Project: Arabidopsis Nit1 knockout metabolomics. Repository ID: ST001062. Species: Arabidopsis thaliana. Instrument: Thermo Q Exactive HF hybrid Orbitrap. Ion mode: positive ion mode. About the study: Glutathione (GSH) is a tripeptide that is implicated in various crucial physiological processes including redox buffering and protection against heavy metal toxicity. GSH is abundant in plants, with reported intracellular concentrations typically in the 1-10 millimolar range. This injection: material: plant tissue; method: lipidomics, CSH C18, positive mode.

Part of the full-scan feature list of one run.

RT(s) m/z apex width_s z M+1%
206 784.5580 5.7e6 2 1 53
207 391.2846 5.1e8 2 1 26
207 551.4255 5.1e8 2 1 44
207 568.4274 3.7e7 2 - -
207 279.1594 3.3e7 35 1 18
207 569.4337 2.7e7 3 1 31
207 613.4259 1.8e7 2 1 46
207 478.3896 1.3e7 2 1 31
207 567.4204 1.3e7 2 - -
207 585.4311 6.7e6 2 1 51
207 533.4147 5.9e6 2 1 47
207 137.8536 5.0e6 2 - -
207 459.3622 4.4e6 2 1 37
207 436.3425 1.2e7 3 1 31
207 413.2665 8.2e6 3 1 26
207 591.4175 4.4e6 3 2 50
209 371.3159 2.0e8 2 1 24
209 388.3426 6.3e7 2 1 24
209 416.3738 1.5e7 2 1 28
209 393.2986 8.7e6 1 - -
209 259.1907 5.4e6 2 1 15
209 458.4209 7.4e6 2 1 28
209 861.4804 4.8e6 3 1 49
209 636.4607 8.3e6 2 1 34
209 808.5572 4.6e6 2 1 58
210 856.5252 6.7e7 2 1 51
210 338.3421 7.9e6 2 1 26
210 872.5293 7.2e6 2 1 53
210 595.4727 6.7e6 2 1 41
210 796.5497 4.6e6 3 1 43
211 736.5008 3.1e7 2 1 45
211 741.4560 1.9e7 2 1 45
211 760.4896 8.1e6 2 1 42
211 782.4988 8.0e6 2 1 42
213 772.4895 6.9e6 2 1 45
214 750.5077 1.1e8 2 1 46
215 926.5853 3.1e8 2 1 54
215 931.5398 7.9e7 3 1 55
215 585.4519 3.5e7 2 1 40
216 790.5239 1.6e7 2 1 52
216 448.4001 5.7e6 4 1 31
216 186.0583 1.1e7 41 - -
217 784.5137 6.6e6 2 1 44
218 351.2688 7.7e6 3 1 27
218 312.3265 5.4e6 3 1 24
220 767.4715 9.1e6 3 1 45
220 431.1793 3.4e7 2 1 29
220 772.5499 4.9e6 3 1 46
221 338.3422 8.4e7 3 1 24
221 360.3242 1.1e7 2 1 27
221 675.6776 7.1e6 2 1 51
221 755.4717 1.4e7 3 1 48
221 750.5163 9.8e6 3 1 46
222 149.0236 1.9e7 14 - -
222 774.5652 6.1e6 2 1 43
222 820.5500 5.8e6 3 1 53
222 761.4975 1.1e7 2 1 47
222 791.5289 6.5e6 2 1 48
222 783.4795 5.2e6 2 1 46
223 764.5240 9.5e6 3 1 48
224 429.3732 9.7e6 3 1 31
224 945.5560 4.5e6 3 1 45
225 858.5413 1.6e7 2 1 54
225 551.4257 3.8e7 4 1 45
225 568.4282 9.7e6 5 1 48
225 874.5452 8.8e6 2 1 49
225 597.4886 7.8e6 2 1 41
226 377.2843 1.4e7 3 1 31
226 762.5077 9.4e6 3 1 47
226 767.4712 4.6e6 3 - -
227 740.5238 2.1e7 3 1 45
228 743.4718 2.7e7 2 1 46
228 738.5165 1.2e7 2 1 46
228 419.3160 7.5e6 8 1 30
229 774.5054 6.2e6 2 1 50
230 752.5238 1.4e8 3 1 46
230 933.5558 4.9e7 2 1 53
230 205.0862 5.6e6 58 - -
231 928.6003 4.6e7 2 1 54
231 149.0235 2.0e7 6 - -
231 130.1592 1.3e7 36 - -
231 587.4676 4.8e6 1 1 39
231 158.0272 1.1e7 34 - -
232 769.4855 3.8e7 2 1 48
232 792.5647 7.3e6 4 1 40
232 588.4616 6.0e6 3 - -
233 764.5321 3.1e9 3 1 48
233 585.4518 4.6e8 3 1 38
233 191.1293 3.1e7 3 2 13
233 567.4413 2.4e7 3 1 40
233 191.3798 1.5e7 3 - -
233 747.5049 1.4e7 3 1 51
233 191.3854 1.1e7 3 - -
234 335.2582 3.8e7 3 1 23
234 307.2269 3.3e7 3 1 22
234 191.1349 2.3e7 3 2 12
234 551.4255 3.2e7 2 1 41
234 729.4913 4.8e6 4 - -
235 778.5392 2.2e9 3 1 49
235 194.6311 2.2e7 2 2 13
235 194.6368 1.5e7 3 - -
235 194.8818 1.1e7 2 - -
235 194.8876 7.1e6 2 - -
236 955.6193 3.9e8 3 - -
236 613.4832 8.0e7 3 - -
236 957.6248 3.1e7 3 1 22
236 615.4899 8.1e6 3 1 14
237 954.6163 6.8e8 3 - -
237 956.6219 1.3e8 3 - -
237 614.4867 3.4e7 3 - -
237 959.5714 1.3e7 2 1 59
237 238.6495 7.1e6 3 2 18
237 238.6572 4.4e6 3 2 20
238 834.5407 1.4e8 3 1 49
238 130.1592 9.0e6 3 - -
238 822.5654 5.8e6 3 1 53
239 934.6417 6.8e6 2 1 63
240 760.5134 8.6e8 2 1 44
240 571.4729 6.1e8 2 1 41
240 743.4871 2.1e8 2 1 44
240 740.5238 1.5e7 2 1 37
240 788.5448 9.6e6 3 1 43
240 190.1247 8.9e6 2 - -
240 594.4735 8.0e6 2 - -
240 397.3833 7.9e6 2 1 31
240 142.8654 6.3e6 2 - -
240 190.1303 5.7e6 2 2 12
241 573.4844 5.8e7 4 1 37
241 850.5451 4.4e7 3 1 49
241 833.5185 2.1e7 3 - -
241 818.5553 1.0e7 2 1 48
242 736.4925 1.7e8 2 1 45
242 766.5385 2.9e7 2 1 44
243 734.5215 9.6e6 2 1 47
243 728.5238 4.0e7 3 1 45
243 149.0235 1.9e7 10 1 9
243 391.2847 6.3e6 16 1 27
244 279.1594 2.8e7 16 - -
244 769.4872 5.1e6 5 1 53
244 909.5566 4.8e6 2 1 55
245 186.0583 1.1e7 12 1 7
245 130.1592 1.2e7 11 1 10
245 758.4983 6.9e6 3 1 44
245 939.5497 4.5e6 3 1 74
246 745.4871 9.2e6 3 1 47
246 740.5310 6.6e6 5 1 40
247 205.0862 4.4e6 16 1 15
249 728.5237 6.3e7 3 1 45
249 149.0235 2.0e7 6 - -
249 280.1627 5.2e6 16 1 9
250 790.5596 9.2e6 3 1 52
250 762.5288 3.5e8 3 1 45
250 573.4885 2.7e8 3 1 41
250 754.5395 2.1e8 3 1 47
250 745.5030 8.3e7 3 1 42
250 930.6160 2.3e7 3 1 56
250 767.4846 6.1e6 4 1 48
251 130.1592 1.1e7 5 - -
252 794.5789 1.1e7 3 1 49
252 335.2583 9.2e6 3 1 22
252 309.2427 7.2e6 3 1 19
252 766.5476 7.8e8 2 1 48
252 587.4676 1.1e8 2 1 40
252 732.5629 5.4e7 2 1 45
252 771.5020 5.2e7 2 1 46
252 570.5100 1.1e7 2 1 33
252 569.4572 8.4e6 2 1 42
252 191.6333 8.0e6 2 - -
252 191.6389 5.4e6 2 2 12
252 337.2739 4.2e6 2 - -
254 802.5349 6.4e6 3 - -
254 780.5553 2.9e9 3 1 48
254 195.1352 3.0e7 3 2 13
254 195.1409 1.9e7 3 2 13
254 195.3857 1.4e7 3 - -
254 474.4159 1.1e7 3 1 36
254 195.3915 8.8e6 3 - -
254 184.0736 4.3e6 3 - -
256 956.6315 7.9e7 3 1 56
257 797.5176 2.8e7 4 1 49
257 712.4935 7.4e6 2 1 31
257 821.5973 4.5e6 6 - -
257 792.5634 2.6e9 3 1 50
257 613.4832 3.6e8 3 1 42
257 335.2583 5.4e7 3 1 20
257 198.1371 2.6e7 3 2 14
257 198.1430 1.9e7 3 2 14
257 836.5563 1.8e7 4 1 48
257 595.4725 1.6e7 3 1 48
257 198.3877 1.3e7 3 - -
257 775.5380 1.0e7 3 1 56
257 198.3935 9.2e6 3 - -
259 742.5394 3.0e7 4 1 43
259 573.4885 7.2e7 3 1 39
259 745.5026 2.2e7 3 1 43
260 762.5289 8.3e7 3 1 46
261 820.5960 8.7e6 6 - -
261 575.5040 8.3e7 2 1 41
261 852.5608 6.5e7 2 1 48
261 806.5703 4.1e7 2 1 51
261 835.5342 3.3e7 2 1 46
261 768.5546 1.7e7 5 1 47
262 738.5083 3.8e8 3 1 46
263 982.6474 2.3e7 3 1 57
263 754.5394 1.4e7 3 1 46
263 816.5169 5.1e6 2 1 45
264 987.6028 7.9e6 3 1 58
264 730.5396 4.9e7 2 1 46
264 149.0235 2.1e7 6 - -
264 822.5654 5.1e6 3 1 43
266 760.5155 5.6e6 3 1 45
267 747.5035 6.4e6 2 1 43
268 279.1594 3.2e7 15 1 17
268 149.0235 2.1e7 7 1 9
268 130.1592 1.3e7 15 - -
268 186.0583 1.1e7 13 1 7
268 391.2848 6.4e6 15 1 27
268 742.5478 4.8e6 3 1 47
269 730.5394 2.8e7 3 1 45
269 205.0862 5.4e6 14 1 13
269 158.0272 1.1e7 17 1 7
270 846.5866 1.6e7 3 1 49
270 872.6023 1.4e7 3 1 52
270 794.5706 1.1e7 4 1 49
270 602.4787 7.5e6 3 1 43
271 764.5444 2.0e8 3 1 44
271 575.5042 1.7e8 3 1 41
271 747.5187 4.9e7 3 1 47
271 792.5717 7.9e6 4 1 45
271 769.5004 7.0e6 4 1 45
273 773.5179 1.5e7 2 1 46
273 742.5478 9.9e6 3 1 45
273 796.5961 4.3e6 2 1 50
273 778.5371 7.2e6 3 1 48
273 590.4867 5.4e6 4 - -
274 768.5621 1.2e8 4 1 49
274 589.4834 1.3e7 4 - -
275 756.5549 2.2e9 3 1 46
275 189.1352 2.3e7 3 2 12
275 189.1406 1.6e7 3 - -
275 189.3857 1.0e7 3 - -
275 189.3913 6.9e6 3 - -
276 932.6313 2.0e8 4 1 54
276 313.2738 5.2e6 4 1 17
276 591.4988 2.4e7 4 1 39
276 335.2583 5.0e6 5 1 25
277 782.5704 1.6e9 5 1 49
277 195.6389 1.7e7 5 2 12
277 195.6447 1.1e7 5 - -
277 195.8896 8.1e6 5 - -
277 195.8954 5.3e6 5 - -
278 812.5554 8.7e6 3 1 33
278 937.5866 4.5e6 3 1 59
278 804.5525 5.4e6 2 1 43
279 958.6470 2.5e7 4 1 53
280 794.5781 3.2e8 3 1 51
280 549.4882 4.5e7 3 1 40
280 615.4987 3.9e7 3 1 45
280 738.5284 3.1e7 3 1 43
280 799.5332 1.9e7 4 1 51
280 721.5022 1.0e7 2 1 47
281 822.6104 5.3e6 3 1 50
281 716.5678 4.0e7 3 1 46
281 744.5547 3.6e7 3 1 44
281 554.5147 5.7e6 3 1 39
282 838.5715 7.0e6 3 1 42
282 149.0235 1.8e7 6 - -
283 698.5001 8.1e6 3 1 49
284 714.5082 5.3e8 3 1 43
284 808.5861 9.1e7 3 1 51
284 764.5444 2.6e7 3 1 43
284 575.5041 2.2e7 4 1 40
284 728.5236 5.6e6 3 1 43
284 178.6236 5.3e6 3 - -
284 747.5183 5.9e6 3 1 44
286 740.5239 3.6e8 3 1 44
286 984.6633 5.4e6 3 1 52
286 569.4360 4.9e6 3 1 39
286 149.0235 2.3e7 4 1 9
286 770.5702 1.9e7 3 1 47
286 577.5197 5.2e6 3 1 46
287 820.5947 2.3e7 2 1 58
287 399.3627 1.9e7 3 1 30
287 784.5477 9.8e6 3 1 48
287 391.2847 7.4e6 17 1 28
287 392.7784 7.2e6 3 2 46
287 762.5051 6.1e6 4 1 40
287 825.5499 1.0e7 3 1 61
289 279.1594 3.5e7 19 1 19
289 130.1592 1.4e7 24 - -
289 905.5076 9.8e6 3 1 79
290 205.0862 6.0e6 19 1 14
290 702.5083 5.4e6 3 1 42
291 745.5004 5.3e6 4 1 42
292 149.0236 2.2e7 7 - -
292 770.5707 4.7e7 3 1 48
292 551.5043 2.8e7 4 1 38
292 740.5461 2.1e7 3 1 39
292 723.5186 6.4e6 3 1 37
292 766.5373 4.8e6 2 1 55
293 732.5553 4.8e7 6 1 43
293 186.0584 1.1e7 12 1 7
293 951.6028 7.2e6 3 1 55
293 946.6476 5.7e6 3 1 55
295 796.5862 2.0e7 4 1 48
295 771.5157 7.1e6 3 1 42
295 794.5922 5.4e6 2 1 45
295 577.5198 9.7e7 3 1 41
295 766.5599 7.7e7 3 1 44
295 749.5340 2.1e7 3 1 42
297 780.5523 7.6e6 6 1 52
299 758.5709 2.9e9 3 1 46
299 189.6391 3.0e7 3 - -
299 189.6446 2.1e7 3 2 12
299 189.8897 1.4e7 3 - -
299 189.8953 9.2e6 3 - -
299 934.6473 1.5e8 3 1 52
299 313.2741 1.2e7 3 1 27
299 337.2741 8.9e6 3 1 21
299 717.5916 8.1e6 3 1 48
299 184.0736 5.2e6 3 - -
299 575.5048 5.2e6 3 1 46
299 630.5098 1.8e7 3 1 41
301 939.6020 6.0e6 3 1 57
303 784.5865 1.0e9 3 1 49
303 770.5789 1.4e8 3 1 48
303 591.4991 1.7e7 3 1 40
303 806.5678 1.5e7 4 1 50
303 775.5344 1.3e7 5 1 47
303 874.6179 1.2e7 3 1 54
303 196.1430 1.1e7 3 2 13
303 196.1488 6.6e6 3 2 13
303 196.3937 5.5e6 3 - -
303 798.6010 7.9e6 6 1 21
304 413.3782 5.9e7 3 1 31
305 796.5942 4.8e7 5 1 51
305 617.5146 5.5e6 5 - -
306 801.5496 3.1e7 3 1 51
306 149.0235 2.0e7 5 - -
307 744.5545 4.7e6 3 1 41
308 716.5238 9.5e8 3 1 43
308 810.6015 7.8e7 3 1 50
308 746.5702 1.2e7 3 1 46
308 179.1275 1.0e7 3 - -
308 730.5387 1.0e7 3 1 39
308 575.5034 9.2e6 3 1 34
308 179.1325 6.6e6 3 - -
308 179.3781 4.3e6 3 - -
310 784.5862 5.1e8 3 1 49
310 196.1430 5.5e6 3 2 12
311 960.6629 3.6e7 4 1 54
311 806.5678 4.2e6 3 1 44
313 742.5394 5.8e7 3 1 46
313 149.0235 2.0e7 6 - -
313 965.6183 1.9e7 3 1 52
313 822.6100 6.5e6 3 1 48
313 919.5586 9.4e6 4 1 65
315 430.3807 1.6e7 4 1 31
315 429.3732 7.8e6 3 - -
315 577.5196 6.2e6 6 1 40
315 766.5607 4.9e6 5 1 46
315 907.5235 2.2e8 6 1 74
316 906.5162 4.8e6 3 - -
318 772.5859 3.6e7 3 1 48
318 768.5548 3.2e7 3 1 44
318 149.0235 2.5e7 5 1 9
318 397.3833 2.3e7 2 1 32
318 929.5046 1.2e7 3 1 72
318 716.5236 6.7e6 3 1 46
319 784.5493 4.8e6 3 1 50
319 742.5396 1.5e8 3 1 45
319 905.5800 5.2e6 3 1 63
320 798.6019 1.7e7 3 1 49
320 606.5100 5.2e6 4 1 41
320 889.5125 1.6e7 3 1 70
320 764.5215 5.7e6 3 1 50
320 784.5912 5.2e6 4 1 53
320 789.5500 5.6e6 3 1 48
321 734.5709 1.0e7 3 1 46
322 915.6028 1.1e7 4 1 53
322 910.6475 5.5e6 4 1 50
323 149.0236 2.3e7 4 - -
324 637.4811 2.5e7 2 1 41
324 660.5580 6.2e6 3 1 41
325 632.5258 8.2e7 3 1 43
325 782.5677 9.7e6 5 1 45
327 760.5865 7.0e8 4 1 47
327 936.6628 4.4e7 3 1 54
327 579.5353 3.3e7 3 1 40
327 768.5755 2.2e7 3 1 42
327 751.5496 7.5e6 3 1 42
327 190.1430 7.2e6 4 - -
327 339.2898 6.5e6 3 1 27
327 190.1486 4.9e6 3 2 12
327 730.5390 4.7e6 3 1 51
328 772.5938 9.8e7 3 1 47
328 313.2739 8.3e6 3 1 21
328 575.5038 5.1e6 3 1 51
328 777.5494 1.9e7 4 1 51
328 941.6182 1.0e7 5 1 57
